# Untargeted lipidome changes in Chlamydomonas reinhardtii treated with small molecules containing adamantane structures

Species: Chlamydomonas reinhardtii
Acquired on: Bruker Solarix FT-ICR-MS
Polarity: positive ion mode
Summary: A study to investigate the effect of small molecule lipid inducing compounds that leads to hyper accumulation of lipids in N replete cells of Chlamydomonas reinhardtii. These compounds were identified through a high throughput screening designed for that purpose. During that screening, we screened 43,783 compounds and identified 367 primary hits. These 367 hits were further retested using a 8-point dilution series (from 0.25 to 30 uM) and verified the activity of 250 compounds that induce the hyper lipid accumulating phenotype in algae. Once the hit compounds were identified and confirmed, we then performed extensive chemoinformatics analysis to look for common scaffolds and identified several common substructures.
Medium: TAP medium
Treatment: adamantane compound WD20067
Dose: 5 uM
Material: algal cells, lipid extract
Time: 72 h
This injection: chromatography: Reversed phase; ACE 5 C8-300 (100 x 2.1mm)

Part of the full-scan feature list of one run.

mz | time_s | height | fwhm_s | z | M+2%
756.526 | 1415 | 8.8e6 | 16 | - | -
856.478 | 1415 | 4.5e6 | 11 | - | -
1600.504 | 1415 | 3.6e6 | 9 | 1 | 45
776.559 | 1415 | 3.2e6 | 6 | - | -
738.454 | 1415 | 3.2e6 | 7 | - | -
1645.471 | 1415 | 2.3e6 | 12 | - | -
1088.463 | 1415 | 2.2e6 | 7 | 1 | -
1649.769 | 1415 | 2.2e6 | 4 | - | -
813.529 | 1415 | 1.9e6 | 10 | - | -
764.461 | 1415 | 8.0e6 | 10 | - | -
812.595 | 1415 | 6.4e6 | 17 | - | -
1729.785 | 1415 | 4.9e6 | 3 | - | -
797.575 | 1415 | 2.8e6 | 25 | - | -
839.628 | 1415 | 1.8e6 | 15 | - | -
385.314 | 1415 | 1.8e6 | 11 | - | -
435.746 | 1416 | 8.1e6 | 10 | 2 | -
575.479 | 1416 | 7.8e6 | 12 | 1 | 99
738.489 | 1416 | 7.5e6 | 13 | 1 | -
838.530 | 1416 | 6.7e6 | 13 | 1 | -
1517.017 | 1416 | 5.6e6 | 9 | 1 | 54
382.241 | 1416 | 3.3e6 | 11 | 2 | -
377.764 | 1416 | 1.9e6 | 15 | - | -
764.412 | 1417 | 8.1e6 | 11 | 1 | -
1940.505 | 1417 | 4.8e6 | 8 | - | -
435.763 | 1417 | 4.5e6 | 11 | 2 | -
871.346 | 1417 | 4.3e6 | 11 | 1 | -
747.500 | 1417 | 3.8e6 | 9 | 1 | -
377.305 | 1417 | 3.5e6 | 15 | 2 | -
435.781 | 1417 | 3.4e6 | 11 | 2 | -
575.429 | 1417 | 3.2e6 | 13 | 1 | -
1087.462 | 1417 | 3.0e6 | 9 | - | -
1633.958 | 1417 | 1.9e6 | 12 | - | -
427.318 | 1417 | 1.9e6 | 13 | - | -
1510.981 | 1417 | 7.5e6 | 9 | 1 | 50
796.553 | 1417 | 7.1e6 | 7 | - | -
1932.161 | 1417 | 5.6e6 | 11 | - | -
765.465 | 1417 | 3.6e6 | 11 | - | -
748.556 | 1417 | 3.3e6 | 17 | - | -
796.503 | 1417 | 2.8e6 | 11 | - | -
933.545 | 1417 | 2.5e6 | 15 | - | -
796.452 | 1417 | 2.3e6 | 12 | - | -
947.561 | 1417 | 2.3e6 | 17 | - | -
1485.954 | 1417 | 2.2e6 | 11 | 1 | -
838.620 | 1417 | 1.8e6 | 13 | - | -
1620.991 | 1418 | 7.1e6 | 13 | 1 | 87
377.271 | 1418 | 6.9e6 | 10 | - | -
1729.408 | 1418 | 3.9e6 | 11 | 1 | 87
1646.480 | 1419 | 6.3e6 | 17 | 1 | -
908.518 | 1419 | 3.3e6 | 11 | 1 | -
747.470 | 1419 | 2.3e6 | 9 | - | -
435.819 | 1419 | 2.3e6 | 9 | 2 | -
1732.128 | 1419 | 2.2e6 | 9 | 1 | -
1708.066 | 1419 | 2.0e6 | 17 | - | -
823.525 | 1419 | 2.0e6 | 15 | 2 | -
1639.444 | 1419 | 5.4e6 | 11 | 1 | -
1630.956 | 1419 | 4.8e6 | 11 | 1 | 77
1705.053 | 1419 | 2.8e6 | 13 | 1 | -
820.004 | 1419 | 2.1e6 | 9 | 2 | -
377.779 | 1419 | 2.0e6 | 11 | - | -
908.443 | 1419 | 1.9e6 | 9 | - | -
1936.301 | 1420 | 5.9e6 | 5 | - | -
1681.071 | 1420 | 5.5e6 | 8 | 1 | -
1927.970 | 1420 | 4.3e6 | 5 | - | -
1512.899 | 1420 | 2.1e6 | 8 | - | -
1732.417 | 1420 | 1.9e6 | 11 | - | -
948.523 | 1420 | 1.9e6 | 7 | - | -
908.606 | 1421 | 4.5e6 | 11 | 1 | -
1707.064 | 1421 | 3.5e6 | 15 | - | -
1172.615 | 1421 | 3.1e6 | 49 | - | -
1770.970 | 1421 | 2.2e6 | 3 | 1 | -
978.604 | 1421 | 4.2e6 | 47 | - | -
978.562 | 1421 | 3.2e6 | 12 | - | -
894.618 | 1422 | 3.4e6 | 3 | - | -
1622.889 | 1422 | 2.1e6 | 5 | - | -
1087.400 | 1423 | 3.8e6 | 27 | - | -
1771.096 | 1423 | 3.2e6 | 7 | 1 | 57
1811.650 | 1423 | 2.3e6 | 14 | 1 | -
1777.725 | 1423 | 2.1e6 | 5 | - | -
1936.307 | 1424 | 6.0e6 | 24 | - | -
1812.780 | 1424 | 3.1e6 | 11 | - | -
939.481 | 1424 | 1.9e6 | 14 | - | -
1932.134 | 1425 | 5.4e6 | 24 | - | -
467.360 | 1425 | 4.8e6 | 11 | 2 | -
1813.073 | 1425 | 4.4e6 | 13 | - | -
311.530 | 1425 | 3.3e6 | 15 | 3 | -
311.546 | 1425 | 3.1e6 | 13 | 3 | -
1923.839 | 1425 | 3.0e6 | 24 | - | -
1944.710 | 1425 | 3.0e6 | 24 | - | -
1850.895 | 1425 | 3.0e6 | 11 | 1 | 59
1779.724 | 1425 | 2.5e6 | 7 | - | -
233.656 | 1425 | 2.4e6 | 11 | - | -
311.538 | 1425 | 2.3e6 | 12 | 3 | -
311.584 | 1425 | 2.1e6 | 8 | - | -
233.652 | 1425 | 1.8e6 | 12 | - | -
467.318 | 1425 | 6.7e6 | 8 | 2 | -
897.525 | 1425 | 6.1e6 | 38 | 1 | -
1809.773 | 1425 | 5.4e6 | 12 | 1 | 96
1851.169 | 1425 | 3.6e6 | 9 | 1 | 68
1809.646 | 1425 | 2.5e6 | 13 | - | -
939.578 | 1425 | 2.4e6 | 13 | 1 | -
1617.856 | 1425 | 1.9e6 | 4 | - | -
918.558 | 1426 | 5.8e6 | 27 | 1 | -
1851.027 | 1426 | 5.0e6 | 10 | - | -
1811.428 | 1426 | 3.3e6 | 13 | 2 | -
939.542 | 1426 | 1.9e6 | 12 | - | -
467.344 | 1427 | 1.8e6 | 5 | - | -
1809.417 | 1427 | 3.3e6 | 13 | 2 | -
1810.648 | 1427 | 3.0e6 | 15 | - | -
1657.068 | 1427 | 2.1e6 | 11 | 1 | 63
1810.066 | 1428 | 8.7e6 | 13 | - | -
1852.031 | 1428 | 5.1e6 | 11 | 1 | -
894.597 | 1428 | 4.9e6 | 8 | - | -
446.766 | 1429 | 8.3e6 | 17 | 2 | -
1812.070 | 1429 | 8.3e6 | 13 | - | -
446.804 | 1429 | 7.2e6 | 37 | 2 | -
1616.852 | 1429 | 3.5e6 | 7 | - | -
297.879 | 1429 | 3.4e6 | 15 | 3 | -
740.527 | 1429 | 2.8e6 | 11 | - | -
1173.619 | 1429 | 2.7e6 | 48 | 1 | -
840.564 | 1429 | 1.8e6 | 10 | 1 | -
1673.012 | 1429 | 2.8e6 | 19 | - | -
1870.938 | 1429 | 2.2e6 | 22 | 1 | -
1814.074 | 1429 | 2.1e6 | 11 | - | -
796.503 | 1429 | 1.9e6 | 7 | - | -
1683.078 | 1430 | 6.0e6 | 14 | 1 | 53
1872.941 | 1431 | 3.5e6 | 15 | 1 | -
960.636 | 1431 | 2.6e6 | 13 | 1 | -
1780.984 | 1431 | 8.1e6 | 15 | 1 | 17
767.546 | 1431 | 5.5e6 | 12 | 1 | -
442.751 | 1431 | 2.5e6 | 25 | 2 | -
885.318 | 1431 | 2.3e6 | 27 | 1 | -
978.417 | 1431 | 2.1e6 | 43 | - | -
750.513 | 1431 | 1.9e6 | 15 | - | -
766.475 | 1432 | 6.0e6 | 8 | 1 | 17
1763.998 | 1432 | 5.0e6 | 15 | 1 | 102
978.498 | 1432 | 3.6e6 | 38 | 1 | 43
1672.009 | 1432 | 2.7e6 | 18 | - | -
1777.373 | 1432 | 2.6e6 | 15 | 1 | 107
960.532 | 1432 | 2.6e6 | 11 | - | -
873.524 | 1432 | 2.2e6 | 9 | - | -
917.461 | 1433 | 6.5e6 | 29 | - | -
1515.011 | 1433 | 3.3e6 | 9 | 1 | 46
1769.987 | 1433 | 3.0e6 | 9 | 1 | 65
1514.920 | 1433 | 2.8e6 | 7 | 1 | -
1644.732 | 1433 | 2.5e6 | 11 | - | -
796.529 | 1433 | 2.2e6 | 9 | 1 | -
885.377 | 1433 | 9.1e6 | 27 | 1 | 20
1641.460 | 1433 | 7.8e6 | 13 | 1 | 72
1641.724 | 1433 | 5.1e6 | 11 | - | -
766.427 | 1433 | 4.9e6 | 11 | 1 | -
917.390 | 1433 | 4.4e6 | 27 | 1 | 21
442.735 | 1433 | 4.4e6 | 30 | 2 | -
1777.679 | 1433 | 4.0e6 | 7 | 1 | 92
577.480 | 1433 | 3.6e6 | 12 | - | -
821.011 | 1433 | 2.3e6 | 13 | 2 | -
383.248 | 1433 | 2.1e6 | 11 | - | -
458.744 | 1433 | 1.9e6 | 27 | 2 | -
1764.709 | 1433 | 1.8e6 | 5 | - | -
917.522 | 1434 | 6.4e6 | 12 | - | -
1087.305 | 1434 | 3.0e6 | 47 | 1 | 43
749.514 | 1434 | 2.6e6 | 11 | - | -
822.015 | 1434 | 1.9e6 | 12 | - | -
649.106 | 1435 | 2.0e6 | 3 | 2 | -
887.500 | 1435 | 1.8e6 | 7 | - | -
1087.454 | 1437 | 3.8e6 | 13 | - | -
951.468 | 1437 | 2.8e6 | 37 | - | -
1089.458 | 1437 | 2.0e6 | 11 | 1 | -
1089.535 | 1437 | 4.1e6 | 45 | - | -
893.982 | 1437 | 3.5e6 | 21 | - | -
892.984 | 1437 | 2.1e6 | 22 | - | -
2162.220 | 1438 | 2.2e6 | 10 | - | -
952.571 | 1439 | 2.4e6 | 39 | 1 | -
1715.460 | 1439 | 2.2e6 | 11 | - | -
895.238 | 1439 | 1.9e6 | 8 | - | -
1086.523 | 1439 | 1.9e6 | 26 | - | -
1340.749 | 1440 | 2.6e6 | 17 | 1 | -
952.473 | 1440 | 2.1e6 | 40 | - | -
1784.654 | 1440 | 1.8e6 | 9 | - | -
1784.958 | 1441 | 7.1e6 | 15 | - | -
893.872 | 1441 | 5.1e6 | 23 | 1 | -
892.866 | 1441 | 3.6e6 | 22 | - | -
447.761 | 1441 | 3.4e6 | 21 | - | -
1088.460 | 1441 | 3.2e6 | 15 | - | -
223.376 | 1441 | 3.0e6 | 24 | - | -
894.020 | 1441 | 3.0e6 | 25 | 1 | -
297.837 | 1441 | 2.8e6 | 39 | 3 | -
2233.694 | 1441 | 2.6e6 | 6 | - | -
893.023 | 1441 | 2.2e6 | 19 | - | -
1785.094 | 1441 | 1.9e6 | 15 | - | -
1786.112 | 1441 | 7.6e6 | 9 | - | -
892.356 | 1441 | 7.1e6 | 17 | - | -
297.830 | 1441 | 5.6e6 | 25 | 3 | -
446.225 | 1441 | 3.5e6 | 16 | - | -
223.381 | 1441 | 3.0e6 | 35 | - | -
2235.015 | 1441 | 2.1e6 | 9 | - | -
1932.083 | 1442 | 5.4e6 | 23 | - | -
1940.451 | 1442 | 4.8e6 | 23 | - | -
297.844 | 1442 | 4.6e6 | 37 | 3 | -
1944.667 | 1442 | 2.9e6 | 7 | - | -
297.853 | 1442 | 2.8e6 | 16 | - | -
1341.251 | 1442 | 2.2e6 | 16 | 2 | -
893.241 | 1443 | 5.5e6 | 11 | - | -
2233.200 | 1443 | 2.3e6 | 6 | - | -
951.568 | 1443 | 3.1e6 | 48 | - | -
1790.677 | 1443 | 2.7e6 | 25 | - | -
1145.584 | 1443 | 1.9e6 | 50 | - | -
1483.860 | 1444 | 1.8e6 | 9 | 1 | -
1554.436 | 1445 | 7.7e6 | 11 | - | -
777.468 | 1445 | 2.0e6 | 13 | - | -
446.788 | 1445 | 4.1e6 | 23 | 2 | -
979.606 | 1445 | 3.5e6 | 46 | 1 | 25
894.241 | 1445 | 3.4e6 | 10 | 1 | 25
777.941 | 1445 | 3.1e6 | 5 | 2 | -
1558.750 | 1446 | 7.8e6 | 4 | 1 | -
773.529 | 1446 | 3.6e6 | 3 | 1 | -
1555.177 | 1446 | 2.2e6 | 8 | - | -
777.864 | 1447 | 2.9e6 | 11 | 2 | -
1622.894 | 1447 | 2.3e6 | 8 | 1 | 71
1640.877 | 1447 | 2.8e6 | 6 | - | -
778.600 | 1448 | 2.4e6 | 10 | - | -
778.569 | 1448 | 2.0e6 | 11 | - | -
1146.586 | 1448 | 1.9e6 | 49 | - | -
1088.438 | 1448 | 1.8e6 | 3 | - | -
756.536 | 1449 | 8.0e6 | 3 | - | -
1087.484 | 1449 | 5.2e6 | 3 | - | -
748.498 | 1449 | 4.6e6 | 4 | - | -
1556.198 | 1449 | 3.6e6 | 11 | 1 | -
1672.055 | 1449 | 2.0e6 | 10 | - | -
777.972 | 1449 | 5.7e6 | 13 | 2 | -
1788.612 | 1449 | 5.6e6 | 4 | - | -
1927.923 | 1449 | 4.3e6 | 14 | - | -
1669.050 | 1449 | 3.9e6 | 16 | 1 | -
1483.959 | 1449 | 3.7e6 | 19 | 1 | 75
447.749 | 1449 | 3.4e6 | 39 | - | -
1646.065 | 1449 | 2.3e6 | 9 | - | -
1649.280 | 1449 | 2.0e6 | 8 | 1 | -
722.477 | 1449 | 1.8e6 | 9 | 1 | -
663.407 | 1450 | 7.9e6 | 10 | 1 | -
776.468 | 1450 | 3.9e6 | 15 | - | -
778.095 | 1450 | 3.0e6 | 11 | 1 | -
1555.687 | 1451 | 7.6e6 | 4 | 1 | 70
1647.488 | 1451 | 6.5e6 | 9 | 1 | 109
1613.948 | 1451 | 5.3e6 | 9 | 1 | 93
447.267 | 1451 | 5.0e6 | 8 | - | -
663.355 | 1451 | 4.1e6 | 13 | - | -
680.437 | 1451 | 3.4e6 | 8 | 1 | -
752.587 | 1451 | 3.3e6 | 27 | 1 | -
648.968 | 1451 | 2.8e6 | 5 | - | -
648.500 | 1451 | 2.4e6 | 5 | - | -
734.575 | 1451 | 2.0e6 | 15 | 1 | -
823.905 | 1451 | 1.9e6 | 7 | 2 | -
1555.113 | 1451 | 1.9e6 | 5 | - | -
722.512 | 1451 | 4.1e6 | 11 | 1 | -
1509.972 | 1451 | 3.4e6 | 12 | 1 | 78
1640.727 | 1451 | 2.6e6 | 5 | 1 | -
1672.000 | 1451 | 2.5e6 | 7 | 1 | -
1789.758 | 1451 | 2.2e6 | 3 | - | -
1647.030 | 1451 | 2.2e6 | 3 | - | -
824.030 | 1451 | 2.0e6 | 7 | 2 | -
824.164 | 1451 | 2.0e6 | 6 | 2 | -
776.562 | 1452 | 8.8e6 | 11 | 1 | -
721.490 | 1452 | 4.7e6 | 12 | 1 | -
1596.993 | 1452 | 4.0e6 | 9 | 1 | -
575.493 | 1452 | 3.8e6 | 9 | 1 | -
939.524 | 1452 | 3.3e6 | 7 | 1 | -
1342.870 | 1452 | 2.9e6 | 9 | 1 | 45
1944.658 | 1452 | 2.9e6 | 14 | - | -
386.322 | 1452 | 2.2e6 | 9 | 2 | -
1087.402 | 1452 | 2.2e6 | 5 | - | -
802.599 | 1452 | 1.9e6 | 11 | - | -
939.427 | 1452 | 1.8e6 | 7 | 1 | -
386.286 | 1453 | 7.4e6 | 7 | 2 | -
680.464 | 1453 | 7.4e6 | 9 | 1 | -
1526.622 | 1453 | 3.6e6 | 7 | 1 | 46
1434.890 | 1453 | 3.5e6 | 7 | 1 | -
777.505 | 1453 | 3.4e6 | 9 | - | -
776.517 | 1453 | 3.1e6 | 14 | - | -
1410.837 | 1453 | 2.8e6 | 5 | 1 | -
1651.147 | 1453 | 2.8e6 | 3 | - | -
748.459 | 1453 | 2.8e6 | 3 | - | -
664.358 | 1453 | 2.1e6 | 13 | - | -
386.312 | 1453 | 1.9e6 | 7 | - | -
257.518 | 1453 | 1.9e6 | 7 | - | -
960.534 | 1453 | 5.4e6 | 9 | 1 | -
1532.034 | 1453 | 4.9e6 | 7 | 1 | 42
1434.976 | 1453 | 4.4e6 | 8 | 1 | 44
960.454 | 1453 | 3.0e6 | 9 | 1 | -
748.487 | 1454 | 6.5e6 | 5 | 1 | -
1410.929 | 1454 | 4.8e6 | 9 | 1 | 51
386.277 | 1454 | 4.6e6 | 7 | 2 | -
1599.002 | 1454 | 3.8e6 | 11 | 1 | -
777.534 | 1454 | 3.3e6 | 5 | 1 | -
748.417 | 1454 | 3.1e6 | 13 | 1 | -
634.529 | 1454 | 2.8e6 | 16 | 1 | -
575.476 | 1455 | 2.7e6 | 11 | - | -
706.536 | 1455 | 2.0e6 | 12 | - | -
778.510 | 1455 | 1.9e6 | 10 | - | -
1384.898 | 1455 | 1.8e6 | 12 | - | -
1691.140 | 1455 | 8.0e6 | 9 | 1 | 54
1495.014 | 1455 | 6.2e6 | 7 | 1 | -
918.466 | 1455 | 4.7e6 | 15 | - | -
1764.001 | 1455 | 2.7e6 | 7 | 1 | 73
886.496 | 1455 | 2.4e6 | 10 | - | -
1690.575 | 1455 | 2.1e6 | 7 | 1 | 58
634.511 | 1455 | 2.0e6 | 11 | - | -
365.303 | 1455 | 1.8e6 | 9 | - | -
1648.914 | 1456 | 7.2e6 | 5 | 1 | 67
869.387 | 1456 | 4.8e6 | 9 | 1 | -
870.453 | 1456 | 3.6e6 | 14 | - | -
1087.439 | 1456 | 2.8e6 | 11 | - | -
910.460 | 1456 | 2.4e6 | 9 | 1 | -
1393.997 | 1456 | 2.1e6 | 8 | 1 | -
1811.925 | 1456 | 1.9e6 | 9 | 1 | 104
1632.971 | 1457 | 8.8e6 | 11 | 1 | 82
730.442 | 1457 | 7.8e6 | 13 | 1 | 14
910.622 | 1457 | 6.9e6 | 8 | 1 | 18
1649.817 | 1457 | 4.6e6 | 5 | - | -
434.738 | 1457 | 2.1e6 | 11 | 2 | -
1815.081 | 1457 | 2.0e6 | 9 | - | -
903.539 | 1457 | 1.8e6 | 12 | - | -
869.496 | 1457 | 7.0e6 | 9 | 1 | -
917.464 | 1457 | 6.4e6 | 13 | - | -
910.532 | 1457 | 3.9e6 | 9 | 1 | -
1812.071 | 1457 | 3.8e6 | 12 | 1 | 100
704.480 | 1457 | 3.3e6 | 7 | - | -
663.418 | 1457 | 3.0e6 | 5 | - | -
1690.931 | 1457 | 2.3e6 | 3 | - | -
1707.076 | 1457 | 2.0e6 | 11 | 1 | -
458.744 | 1457 | 1.9e6 | 15 | 2 | -
1633.766 | 1457 | 1.9e6 | 5 | - | -
756.360 | 1458 | 3.4e6 | 7 | 1 | -
714.491 | 1458 | 3.3e6 | 10 | 1 | -
1632.859 | 1458 | 3.3e6 | 7 | 1 | 87
365.252 | 1458 | 3.1e6 | 15 | 2 | -
599.493 | 1458 | 2.4e6 | 9 | - | -
1633.083 | 1458 | 2.3e6 | 8 | 1 | 71
370.251 | 1458 | 1.9e6 | 7 | - | -
869.452 | 1459 | 5.8e6 | 13 | - | -
789.577 | 1459 | 1.9e6 | 6 | - | -
1940.410 | 1459 | 4.9e6 | 14 | - | -
936.325 | 1459 | 3.9e6 | 4 | - | -
1480.879 | 1459 | 3.4e6 | 4 | 1 | -
1923.748 | 1459 | 3.0e6 | 14 | - | -
740.399 | 1460 | 8.9e6 | 13 | 1 | 12
234.156 | 1460 | 4.8e6 | 5 | - | -
370.232 | 1460 | 4.3e6 | 23 | 2 | -
1923.788 | 1460 | 3.0e6 | 23 | - | -
1479.971 | 1461 | 7.6e6 | 11 | 1 | 50
788.574 | 1461 | 5.6e6 | 9 | - | -
684.188 | 1461 | 3.3e6 | 15 | 1 | 47
1944.623 | 1461 | 3.0e6 | 14 | - | -
577.510 | 1461 | 2.3e6 | 11 | 1 | -
370.244 | 1461 | 1.9e6 | 21 | - | -
1658.525 | 1462 | 4.4e6 | 15 | 1 | 50
1927.886 | 1463 | 4.4e6 | 14 | - | -
1758.627 | 1463 | 3.1e6 | 11 | - | -
941.418 | 1463 | 2.9e6 | 16 | 1 | -
470.761 | 1463 | 2.0e6 | 13 | 2 | -
941.593 | 1463 | 8.6e6 | 9 | 1 | 19
941.493 | 1463 | 5.5e6 | 14 | 1 | 24
312.552 | 1463 | 4.7e6 | 14 | - | -
942.555 | 1463 | 2.0e6 | 7 | - | -
1759.133 | 1463 | 2.0e6 | 10 | - | -
1663.084 | 1463 | 1.8e6 | 17 | - | -
312.256 | 1464 | 5.4e6 | 10 | 3 | -
234.169 | 1464 | 3.9e6 | 13 | - | -
378.313 | 1464 | 3.8e6 | 12 | - | -
234.174 | 1464 | 3.3e6 | 9 | - | -
189.138 | 1464 | 3.3e6 | 7 | - | -
1757.125 | 1464 | 2.1e6 | 11 | - | -
187.341 | 1464 | 2.1e6 | 9 | - | -
234.411 | 1465 | 3.4e6 | 13 | - | -
2217.319 | 1465 | 2.9e6 | 10 | - | -
937.810 | 1465 | 2.5e6 | 9 | - | -
704.509 | 1465 | 6.2e6 | 7 | 1 | 12
1854.510 | 1465 | 5.9e6 | 13 | 1 | 85
156.109 | 1465 | 2.5e6 | 9 | - | -
648.993 | 1465 | 2.5e6 | 6 | - | -
435.819 | 1465 | 2.3e6 | 11 | 2 | -
312.562 | 1465 | 2.2e6 | 9 | - | -
1757.622 | 1466 | 4.5e6 | 11 | - | -
1758.130 | 1466 | 4.3e6 | 11 | - | -
252.175 | 1466 | 3.3e6 | 7 | - | -
1856.733 | 1466 | 3.1e6 | 10 | - | -
435.773 | 1466 | 2.7e6 | 4 | - | -
842.646 | 1466 | 2.3e6 | 3 | - | -
187.331 | 1466 | 2.3e6 | 13 | - | -
312.218 | 1467 | 8.4e6 | 15 | - | -
252.180 | 1467 | 8.0e6 | 22 | - | -
189.139 | 1467 | 5.2e6 | 5 | - | -
816.606 | 1467 | 3.6e6 | 5 | - | -
187.336 | 1467 | 3.4e6 | 7 | - | -
187.327 | 1467 | 3.2e6 | 11 | - | -
649.469 | 1467 | 2.1e6 | 7 | - | -
187.334 | 1467 | 2.0e6 | 15 | - | -
252.190 | 1467 | 8.4e6 | 8 | 3 | -
936.125 | 1467 | 2.2e6 | 10 | - | -
312.222 | 1468 | 6.1e6 | 10 | - | -
312.247 | 1468 | 6.0e6 | 3 | - | -
759.549 | 1468 | 5.9e6 | 17 | 1 | -
